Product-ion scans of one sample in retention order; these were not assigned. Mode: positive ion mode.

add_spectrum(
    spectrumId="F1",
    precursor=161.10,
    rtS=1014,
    peak_list=[
    (145.0744,22),
    (133.0592,100),
    (114.9506,13),
    (105.0706,38),
    (67.0555,10)
]
)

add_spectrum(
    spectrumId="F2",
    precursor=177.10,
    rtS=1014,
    peak_list=[
    (149.0212,78),
    (135.9341,10),
    (135.9210,52),
    (131.0808,42),
    (121.0292,7),
    (117.9375,13),
    (115.0513,9),
    (94.8990,100),
    (65.0371,25),
    (59.0521,22)
]
)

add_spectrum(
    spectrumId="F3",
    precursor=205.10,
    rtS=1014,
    peak_list=[
    (149.0231,100),
    (123.0771,71)
]
)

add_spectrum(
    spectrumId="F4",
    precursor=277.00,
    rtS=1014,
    peak_list=[
    (123.0421,100),
    (57.0688,11)
]
)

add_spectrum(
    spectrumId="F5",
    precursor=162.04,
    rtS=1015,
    peak_list=[
    (147.1025,13),
    (146.0975,16),
    (144.0645,25),
    (116.0700,69),
    (99.9645,3),
    (98.9596,12),
    (88.0778,15),
    (73.0296,100),
    (70.0645,11),
    (57.9333,4)
]
)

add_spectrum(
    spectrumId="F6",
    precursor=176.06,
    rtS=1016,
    peak_list=[
    (160.1085,100),
    (134.9325,46),
    (134.9227,46),
    (117.0678,85),
    (93.8981,77),
    (92.9019,19)
]
)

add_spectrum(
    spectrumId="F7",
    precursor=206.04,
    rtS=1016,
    peak_list=[
    (73.0296,100)
]
)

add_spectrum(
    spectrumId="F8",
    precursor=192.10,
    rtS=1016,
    peak_list=[
    (119.9520,100)
]
)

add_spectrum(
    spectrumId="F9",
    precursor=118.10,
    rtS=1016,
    peak_list=[
    (89.9408,15),
    (76.9382,3),
    (76.9314,8),
    (72.9364,9),
    (61.9270,9),
    (59.9289,10),
    (59.0726,30),
    (58.9443,4),
    (58.0649,100),
    (57.9329,4)
]
)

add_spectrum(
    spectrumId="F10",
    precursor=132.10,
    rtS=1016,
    peak_list=[
    (121.9718,10),
    (103.9584,60),
    (90.9362,9),
    (90.9062,4),
    (90.8985,4),
    (72.9409,4),
    (63.9282,9),
    (62.9287,100),
    (61.9291,7)
]
)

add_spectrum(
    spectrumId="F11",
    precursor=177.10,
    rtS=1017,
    peak_list=[
    (149.0217,69),
    (135.9246,100),
    (121.0289,17),
    (100.9578,42),
    (98.9573,8),
    (94.8990,71),
    (91.0544,17),
    (65.0393,19),
    (59.0473,12)
]
)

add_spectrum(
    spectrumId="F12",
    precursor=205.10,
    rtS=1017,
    peak_list=[
    (149.0262,100),
    (123.0838,61)
]
)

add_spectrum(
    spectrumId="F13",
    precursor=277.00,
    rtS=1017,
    peak_list=[
    (199.0378,62),
    (129.8749,100)
]
)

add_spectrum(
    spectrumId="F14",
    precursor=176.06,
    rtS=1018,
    peak_list=[
    (160.1154,48),
    (134.9306,100),
    (130.0605,11),
    (120.0925,52),
    (93.8954,19)
]
)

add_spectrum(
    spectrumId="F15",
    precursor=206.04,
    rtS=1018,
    peak_list=[
    (160.1002,23),
    (73.0313,100)
]
)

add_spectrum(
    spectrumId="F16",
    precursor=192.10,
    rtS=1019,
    peak_list=[
    (150.9829,56),
    (119.9440,100)
]
)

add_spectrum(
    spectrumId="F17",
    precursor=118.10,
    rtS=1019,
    peak_list=[
    (89.9366,14),
    (76.9350,11),
    (76.9275,3),
    (72.9444,2),
    (72.9354,4),
    (71.9328,2),
    (61.9263,10),
    (59.9313,18),
    (59.0747,28),
    (58.0650,100),
    (57.9338,6)
]
)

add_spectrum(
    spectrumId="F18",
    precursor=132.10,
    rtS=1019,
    peak_list=[
    (121.9653,8),
    (103.9704,11),
    (103.9570,18),
    (90.9050,4),
    (72.9444,6),
    (62.9282,100),
    (61.9260,4)
]
)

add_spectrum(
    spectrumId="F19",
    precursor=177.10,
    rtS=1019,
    peak_list=[
    (159.0743,11),
    (149.0337,3),
    (149.0225,17),
    (135.9270,100),
    (100.9573,17),
    (98.9613,11),
    (97.9975,11),
    (96.9572,3),
    (94.8972,49),
    (77.0389,10),
    (65.0394,11),
    (57.9336,2)
]
)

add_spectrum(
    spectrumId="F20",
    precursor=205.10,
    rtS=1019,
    peak_list=[
    (149.0268,27),
    (149.0147,81),
    (129.0635,100),
    (123.0762,98),
    (117.9573,24),
    (89.9747,42)
]
)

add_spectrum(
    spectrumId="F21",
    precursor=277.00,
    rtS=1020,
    peak_list=[
    (235.1836,100),
    (235.1652,25),
    (162.9355,83),
    (73.0300,28)
]
)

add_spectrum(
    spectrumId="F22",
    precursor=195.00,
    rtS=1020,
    peak_list=[
    (167.0692,100),
    (163.0748,16),
    (149.0574,36),
    (139.0401,9),
    (135.1149,8),
    (123.0782,6),
    (121.0271,64),
    (95.0483,64),
    (93.0355,13),
    (89.0601,15),
    (77.0378,25),
    (67.0526,6),
    (65.0362,4),
    (51.0221,12)
]
)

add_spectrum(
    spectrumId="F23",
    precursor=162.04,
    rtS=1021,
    peak_list=[
    (146.1037,17),
    (117.0639,2),
    (116.0729,52),
    (115.9638,2),
    (98.9623,13),
    (73.0285,100),
    (70.0632,9)
]
)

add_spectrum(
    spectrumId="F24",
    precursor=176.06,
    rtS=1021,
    peak_list=[
    (176.1439,100)
]
)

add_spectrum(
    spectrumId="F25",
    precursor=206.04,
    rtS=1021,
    peak_list=[
    (178.0896,78),
    (73.0289,100)
]
)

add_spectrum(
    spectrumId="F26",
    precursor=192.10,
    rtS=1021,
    peak_list=[
    (148.9477,100),
    (90.9476,78),
    (80.0590,98)
]
)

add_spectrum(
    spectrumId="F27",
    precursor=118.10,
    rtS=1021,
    peak_list=[
    (76.9326,29),
    (72.9365,13),
    (61.9294,16),
    (59.9301,14),
    (59.0721,35),
    (58.0652,100),
    (57.9332,5),
    (55.9371,15)
]
)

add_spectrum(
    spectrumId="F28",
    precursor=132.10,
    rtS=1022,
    peak_list=[
    (103.9565,39),
    (90.9056,9),
    (63.9237,10),
    (62.9278,100),
    (61.9267,15)
]
)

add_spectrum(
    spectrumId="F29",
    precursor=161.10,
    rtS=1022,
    peak_list=[
    (146.0826,100),
    (133.0667,53),
    (131.0841,13),
    (119.0831,25),
    (105.0721,35),
    (91.0525,33),
    (77.0391,20)
]
)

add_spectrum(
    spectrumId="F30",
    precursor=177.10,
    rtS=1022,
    peak_list=[
    (149.0215,99),
    (135.9238,100),
    (128.9707,9),
    (98.9600,8),
    (94.8982,74),
    (79.0555,7),
    (77.0377,19),
    (65.0371,11),
    (59.9300,9)
]
)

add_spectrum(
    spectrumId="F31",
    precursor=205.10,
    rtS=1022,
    peak_list=[
    (149.0183,24),
    (135.1079,30),
    (123.0783,100),
    (117.9583,14)
]
)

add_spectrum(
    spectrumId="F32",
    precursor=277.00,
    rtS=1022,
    peak_list=[
    (259.1074,70),
    (235.1647,100)
]
)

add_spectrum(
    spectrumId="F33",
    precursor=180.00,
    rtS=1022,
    peak_list=[
    (138.0990,100),
    (137.9729,100)
]
)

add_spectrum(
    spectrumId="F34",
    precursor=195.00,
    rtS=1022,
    peak_list=[
    (177.1283,7),
    (167.0699,69),
    (163.0770,12),
    (163.0663,13),
    (149.0584,59),
    (139.0411,8),
    (136.0415,15),
    (123.0814,20),
    (121.0628,15),
    (121.0275,100),
    (95.0478,70),
    (93.0340,14),
    (77.0381,46),
    (65.0381,7)
]
)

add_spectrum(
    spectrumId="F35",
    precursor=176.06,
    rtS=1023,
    peak_list=[
    (160.1082,100),
    (133.9299,55),
    (93.9057,46),
    (92.0594,30)
]
)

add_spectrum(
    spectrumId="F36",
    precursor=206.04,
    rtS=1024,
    peak_list=[
    (73.0300,100)
]
)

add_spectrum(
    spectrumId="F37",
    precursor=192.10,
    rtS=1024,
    peak_list=[
    (100.9547,32),
    (59.9290,100)
]
)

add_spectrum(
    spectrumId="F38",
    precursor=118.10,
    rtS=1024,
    peak_list=[
    (91.0558,5),
    (89.9353,8),
    (76.9324,25),
    (72.9368,18),
    (71.9278,8),
    (61.9277,4),
    (59.9300,11),
    (59.0724,22),
    (58.0647,100)
]
)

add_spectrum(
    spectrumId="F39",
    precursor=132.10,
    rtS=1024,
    peak_list=[
    (103.9552,43),
    (102.9522,11),
    (62.9287,100)
]
)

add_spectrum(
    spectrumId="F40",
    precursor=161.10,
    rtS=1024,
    peak_list=[
    (146.0820,64),
    (145.0780,48),
    (133.0647,100),
    (117.0718,94),
    (105.0727,68),
    (91.0606,38),
    (91.0530,57),
    (79.0541,59),
    (73.9290,46),
    (72.9360,46),
    (67.0532,11)
]
)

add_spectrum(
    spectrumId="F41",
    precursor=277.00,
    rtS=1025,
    peak_list=[
    (136.0726,100),
    (108.0136,22)
]
)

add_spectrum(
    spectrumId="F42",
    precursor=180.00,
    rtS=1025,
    peak_list=[
    (108.0774,100),
    (91.0552,18),
    (73.0270,16)
]
)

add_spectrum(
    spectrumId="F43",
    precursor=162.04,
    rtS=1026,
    peak_list=[
    (147.1042,11),
    (146.0961,38),
    (116.0713,51),
    (115.9571,5),
    (99.9751,13),
    (98.9639,9),
    (98.9524,7),
    (92.0569,4),
    (91.0520,4),
    (88.0788,8),
    (73.0289,100),
    (72.0420,4),
    (70.0664,9),
    (58.9428,5)
]
)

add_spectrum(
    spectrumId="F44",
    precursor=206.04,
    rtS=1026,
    peak_list=[
    (206.1048,100)
]
)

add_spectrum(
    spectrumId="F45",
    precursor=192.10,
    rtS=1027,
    peak_list=[
    (119.9552,100)
]
)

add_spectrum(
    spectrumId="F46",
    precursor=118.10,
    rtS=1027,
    peak_list=[
    (76.9325,21),
    (72.9362,10),
    (71.9247,3),
    (61.9259,4),
    (59.9305,25),
    (59.0709,25),
    (58.0648,100),
    (57.9328,3),
    (55.9349,5)
]
)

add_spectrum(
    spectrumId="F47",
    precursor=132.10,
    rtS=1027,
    peak_list=[
    (103.9558,37),
    (102.9538,4),
    (90.9077,6),
    (87.9504,3),
    (72.9332,5),
    (62.9296,100),
    (61.9312,8)
]
)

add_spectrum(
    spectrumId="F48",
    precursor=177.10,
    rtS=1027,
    peak_list=[
    (149.0232,49),
    (135.9246,100),
    (121.1105,11),
    (121.0998,21),
    (121.0297,19),
    (117.0681,17),
    (115.0544,19),
    (95.0918,5),
    (94.9006,75),
    (91.0526,13),
    (79.0537,3),
    (77.0361,18)
]
)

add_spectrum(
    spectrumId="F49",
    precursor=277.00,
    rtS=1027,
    peak_list=[
    (259.1780,100)
]
)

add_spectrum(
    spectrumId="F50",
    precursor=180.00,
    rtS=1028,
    peak_list=[
    (180.1006,67),
    (180.0750,100)
]
)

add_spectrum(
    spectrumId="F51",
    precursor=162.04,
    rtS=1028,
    peak_list=[
    (147.0783,14),
    (146.0990,11),
    (146.0888,11),
    (145.0899,11),
    (119.0799,6),
    (116.0705,67),
    (99.9692,12),
    (98.9592,9),
    (92.0563,9),
    (91.0575,31),
    (88.0715,6),
    (73.0276,100),
    (72.0417,23),
    (70.0644,27)
]
)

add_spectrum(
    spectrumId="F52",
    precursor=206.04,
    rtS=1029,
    peak_list=[
    (150.0219,29),
    (146.0999,100),
    (145.0964,64),
    (132.0862,27),
    (123.0817,13),
    (119.9649,13),
    (118.0731,51),
    (92.0552,23),
    (84.0025,43),
    (67.0551,29)
]
)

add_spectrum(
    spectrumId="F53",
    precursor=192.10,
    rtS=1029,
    peak_list=[
    (132.0838,30),
    (91.0558,49),
    (59.9289,100)
]
)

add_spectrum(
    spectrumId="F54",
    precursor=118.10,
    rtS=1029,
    peak_list=[
    (76.9416,7),
    (76.9338,7),
    (61.9264,7),
    (59.9312,5),
    (59.0717,32),
    (58.0645,100),
    (55.9329,5)
]
)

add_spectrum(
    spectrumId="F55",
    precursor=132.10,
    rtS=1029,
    peak_list=[
    (103.9524,41),
    (92.0586,6),
    (90.9030,6),
    (86.1009,8),
    (62.9281,100),
    (61.9245,5)
]
)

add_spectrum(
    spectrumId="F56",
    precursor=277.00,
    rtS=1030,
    peak_list=[
    (235.1650,100),
    (217.0864,72),
    (213.1373,95),
    (183.0352,88),
    (117.0706,35),
    (79.0515,29)
]
)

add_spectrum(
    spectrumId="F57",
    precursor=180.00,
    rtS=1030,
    peak_list=[
    (108.0788,100),
    (92.0627,15)
]
)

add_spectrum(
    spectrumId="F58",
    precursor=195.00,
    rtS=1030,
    peak_list=[
    (177.0935,14),
    (167.0688,100),
    (163.0765,39),
    (149.0575,73),
    (135.1120,15),
    (121.0655,21),
    (121.0294,75),
    (121.0174,9),
    (95.0485,98),
    (93.0711,18),
    (91.0517,16),
    (83.0512,11),
    (77.0388,52),
    (65.0374,18)
]
)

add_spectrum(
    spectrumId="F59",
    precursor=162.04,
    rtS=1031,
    peak_list=[
    (146.1044,5),
    (120.0850,5),
    (116.0693,70),
    (106.0795,12),
    (99.9681,11),
    (92.0542,11),
    (91.0526,15),
    (80.0578,8),
    (77.0359,3),
    (73.0278,100),
    (72.0444,4),
    (70.0632,7),
    (57.9317,5)
]
)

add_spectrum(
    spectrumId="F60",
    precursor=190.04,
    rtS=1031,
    peak_list=[
    (190.1656,100),
    (190.1296,50)
]
)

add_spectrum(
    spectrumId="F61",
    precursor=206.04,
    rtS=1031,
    peak_list=[
    (188.1165,43),
    (170.1085,54),
    (146.1078,100),
    (91.0608,30),
    (91.0514,30),
    (79.0550,9),
    (73.0278,18)
]
)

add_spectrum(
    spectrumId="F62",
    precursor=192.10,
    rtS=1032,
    peak_list=[
    (133.0519,100),
    (120.0881,68),
    (98.9573,49)
]
)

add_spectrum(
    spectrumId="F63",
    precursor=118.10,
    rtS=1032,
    peak_list=[
    (76.9336,13),
    (72.9372,16),
    (61.9305,7),
    (59.9311,12),
    (59.0720,42),
    (58.0651,100)
]
)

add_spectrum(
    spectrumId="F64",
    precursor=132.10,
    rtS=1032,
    peak_list=[
    (103.9516,53),
    (90.8999,4),
    (63.9251,2),
    (62.9282,100),
    (61.9256,7),
    (55.9316,5)
]
)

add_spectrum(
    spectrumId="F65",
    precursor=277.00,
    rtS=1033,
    peak_list=[
    (272.2963,57),
    (199.0299,97),
    (147.1128,84),
    (93.0693,100)
]
)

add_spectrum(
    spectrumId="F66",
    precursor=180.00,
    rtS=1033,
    peak_list=[
    (137.0915,25),
    (134.0339,100),
    (108.0776,90),
    (77.0398,19)
]
)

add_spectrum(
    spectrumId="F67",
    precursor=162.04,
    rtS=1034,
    peak_list=[
    (134.0725,4),
    (132.0815,11),
    (116.0712,79),
    (98.9582,9),
    (92.0587,15),
    (73.0276,100),
    (70.0635,16),
    (57.9359,15),
    (55.0568,7)
]
)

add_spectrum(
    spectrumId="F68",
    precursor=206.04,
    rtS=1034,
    peak_list=[
    (188.1149,18),
    (160.0900,100),
    (92.0699,13),
    (73.0273,11),
    (66.0425,11)
]
)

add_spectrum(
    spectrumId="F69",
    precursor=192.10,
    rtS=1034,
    peak_list=[
    (174.1357,100)
]
)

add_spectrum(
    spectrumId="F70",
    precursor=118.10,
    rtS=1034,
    peak_list=[
    (89.9430,5),
    (76.9330,18),
    (72.9373,5),
    (61.9262,9),
    (59.9291,12),
    (59.0736,26),
    (58.0649,100),
    (57.9366,5),
    (56.9385,4)
]
)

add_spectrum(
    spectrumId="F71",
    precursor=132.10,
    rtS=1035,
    peak_list=[
    (103.9532,52),
    (90.9003,6),
    (73.9366,8),
    (71.9271,4),
    (62.9288,100),
    (61.9290,7),
    (55.9353,10)
]
)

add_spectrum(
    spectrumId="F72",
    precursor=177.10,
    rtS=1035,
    peak_list=[
    (162.1020,10),
    (149.0210,12),
    (135.9248,100),
    (131.0834,22),
    (121.1006,10),
    (121.0221,16),
    (94.8974,78),
    (93.0709,21),
    (91.0530,23),
    (79.0550,21),
    (77.0380,21),
    (67.0510,10),
    (65.0454,11),
    (59.9315,16)
]
)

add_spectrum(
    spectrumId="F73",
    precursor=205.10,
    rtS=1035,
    peak_list=[
    (205.1038,11),
    (187.1094,41),
    (159.1172,19),
    (149.0232,61),
    (145.1035,100),
    (143.0808,45),
    (141.0669,45),
    (123.0758,25),
    (121.0640,25),
    (115.0603,65),
    (95.0861,22),
    (91.0522,36),
    (79.0526,20),
    (77.0405,46)
]
)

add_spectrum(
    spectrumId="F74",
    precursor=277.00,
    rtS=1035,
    peak_list=[
    (133.0724,100),
    (123.1181,96),
    (51.9391,62)
]
)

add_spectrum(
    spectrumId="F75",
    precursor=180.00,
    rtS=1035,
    peak_list=[
    (180.1056,100)
]
)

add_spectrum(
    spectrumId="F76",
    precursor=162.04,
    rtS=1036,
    peak_list=[
    (146.0920,9),
    (116.0855,8),
    (116.0726,61),
    (106.0699,3),
    (73.0274,100)
]
)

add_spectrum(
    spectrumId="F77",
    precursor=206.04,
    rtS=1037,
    peak_list=[
    (146.1009,100)
]
)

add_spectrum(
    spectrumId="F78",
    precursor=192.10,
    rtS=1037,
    peak_list=[
    (174.0962,51),
    (74.0585,100)
]
)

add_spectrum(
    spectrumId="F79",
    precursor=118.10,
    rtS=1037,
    peak_list=[
    (76.9311,13),
    (72.9382,4),
    (71.9294,2),
    (61.9268,4),
    (59.9373,3),
    (59.9292,12),
    (59.0732,26),
    (58.0646,100),
    (55.9344,2)
]
)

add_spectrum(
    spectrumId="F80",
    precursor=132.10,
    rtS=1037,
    peak_list=[
    (103.9549,28),
    (90.9048,14),
    (72.9352,5),
    (63.9276,6),
    (62.9283,100),
    (61.9280,9)
]
)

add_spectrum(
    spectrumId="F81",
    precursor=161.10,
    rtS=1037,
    peak_list=[
    (133.0653,100),
    (128.0538,49),
    (119.0871,20),
    (117.0692,27),
    (105.0709,51),
    (91.0560,95),
    (79.0515,11),
    (74.9308,5),
    (69.0708,21)
]
)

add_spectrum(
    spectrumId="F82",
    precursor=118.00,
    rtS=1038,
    peak_list=[
    (76.9328,15),
    (72.9373,6),
    (61.9268,12),
    (59.9313,6),
    (59.0803,3),
    (59.0723,19),
    (58.0652,100),
    (55.9347,3)
]
)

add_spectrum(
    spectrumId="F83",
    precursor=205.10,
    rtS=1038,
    peak_list=[
    (159.0893,8),
    (149.0304,7),
    (145.0985,100),
    (143.0797,15),
    (123.0792,50),
    (105.0634,6),
    (91.0522,58),
    (81.0687,22),
    (78.0409,27)
]
)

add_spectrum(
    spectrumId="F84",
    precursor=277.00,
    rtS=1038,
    peak_list=[
    (275.1911,68),
    (259.2347,66),
    (217.8524,30),
    (147.0425,100)
]
)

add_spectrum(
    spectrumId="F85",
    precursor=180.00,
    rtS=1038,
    peak_list=[
    (134.0395,100)
]
)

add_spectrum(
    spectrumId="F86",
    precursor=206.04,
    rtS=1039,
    peak_list=[
    (160.0985,100),
    (99.9566,53),
    (73.0294,68)
]
)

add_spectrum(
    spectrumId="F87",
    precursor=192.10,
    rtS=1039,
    peak_list=[
    (100.9561,100)
]
)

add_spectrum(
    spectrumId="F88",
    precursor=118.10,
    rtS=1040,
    peak_list=[
    (76.9345,38),
    (72.9350,6),
    (61.9284,5),
    (59.9295,18),
    (59.0729,34),
    (58.0651,100)
]
)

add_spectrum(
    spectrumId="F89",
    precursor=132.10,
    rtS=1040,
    peak_list=[
    (103.9586,6),
    (90.9353,3),
    (90.9018,15),
    (73.9372,2),
    (73.9321,7),
    (63.9257,2),
    (62.9276,100),
    (61.9293,18)
]
)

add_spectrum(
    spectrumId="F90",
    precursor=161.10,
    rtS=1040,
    peak_list=[
    (146.0793,74),
    (133.1005,47),
    (133.0639,59),
    (119.0784,22),
    (118.0747,100),
    (105.0734,31),
    (81.0660,18),
    (79.0514,32),
    (65.0428,16)
]
)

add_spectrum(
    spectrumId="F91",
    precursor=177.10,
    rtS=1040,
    peak_list=[
    (149.0207,52),
    (135.9272,100),
    (135.1147,10),
    (121.1012,43),
    (113.9591,10),
    (107.0804,5),
    (98.9608,11),
    (94.9005,66),
    (93.0737,18),
    (91.0527,10),
    (81.0694,14),
    (79.0516,19),
    (67.0517,15),
    (65.0356,3)
]
)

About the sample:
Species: Mus musculus
Acquired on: ABI Sciex 5600 TripleTOF
This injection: material: serum; genotype: Ahr knockout (Ahr-/-); treatment: none (chow diet); chromatography: Reversed phase; ACQUITY UPLC BEH C18 (100 x 2.1mm,1.7um)
Study: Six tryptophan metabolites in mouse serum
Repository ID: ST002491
